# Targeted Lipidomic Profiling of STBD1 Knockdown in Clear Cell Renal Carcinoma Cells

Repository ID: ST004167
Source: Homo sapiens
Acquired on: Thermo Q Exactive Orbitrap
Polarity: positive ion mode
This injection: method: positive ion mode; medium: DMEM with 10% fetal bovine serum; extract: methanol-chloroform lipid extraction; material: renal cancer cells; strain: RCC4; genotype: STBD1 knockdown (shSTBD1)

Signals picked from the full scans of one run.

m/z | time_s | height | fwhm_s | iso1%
367.3359 | 257 | 8.5e4 | 13 | 41
737.3304 | 257 | 8.1e4 | 9 | 56
529.5306 | 257 | 6.4e4 | 14 | 35
306.8947 | 257 | 2.8e4 | 48 | -
284.8701 | 258 | 2.4e4 | 26 | -
279.1590 | 260 | 2.7e5 | 11 | 19
454.2929 | 260 | 2.1e5 | 13 | 30
450.3578 | 260 | 9.5e4 | 13 | 41
412.2666 | 260 | 3.9e4 | 8 | -
346.8803 | 260 | 2.7e4 | 13 | -
928.1941 | 260 | 2.4e4 | 26 | -
618.1273 | 260 | 2.3e4 | 14 | -
803.5435 | 261 | 6.2e5 | 10 | 49
436.3418 | 261 | 1.2e5 | 14 | 29
571.4294 | 261 | 1.1e5 | 14 | 76
492.4049 | 261 | 7.7e4 | 13 | 40
955.7097 | 261 | 7.0e4 | 28 | 103
478.3892 | 261 | 5.2e4 | 13 | 31
464.3733 | 261 | 3.4e4 | 11 | 37
422.3263 | 261 | 2.5e4 | 11 | -
401.3413 | 263 | 3.7e4 | 11 | 31
312.3259 | 263 | 3.1e4 | 10 | -
658.1610 | 263 | 2.4e4 | 10 | -
254.8992 | 263 | 2.4e4 | 76 | -
643.4856 | 265 | 9.0e4 | 32 | 81
549.4164 | 265 | 8.9e4 | 13 | 68
527.4036 | 265 | 6.5e4 | 15 | 26
1080.7969 | 265 | 2.3e4 | 10 | -
372.2932 | 266 | 1.3e5 | 15 | 24
256.2270 | 266 | 4.5e4 | 13 | -
478.4234 | 268 | 6.6e4 | 10 | 34
439.3399 | 268 | 2.9e4 | 11 | 37
643.1514 | 270 | 7.9e4 | 32 | -
505.3902 | 270 | 4.7e4 | 17 | 19
527.9050 | 270 | 4.3e4 | 13 | 40
393.2979 | 270 | 3.8e4 | 10 | 23
494.3611 | 275 | 4.5e4 | 23 | -
566.4402 | 275 | 2.4e4 | 11 | 30
505.8922 | 276 | 2.6e4 | 15 | -
601.5887 | 278 | 2.5e4 | 13 | -
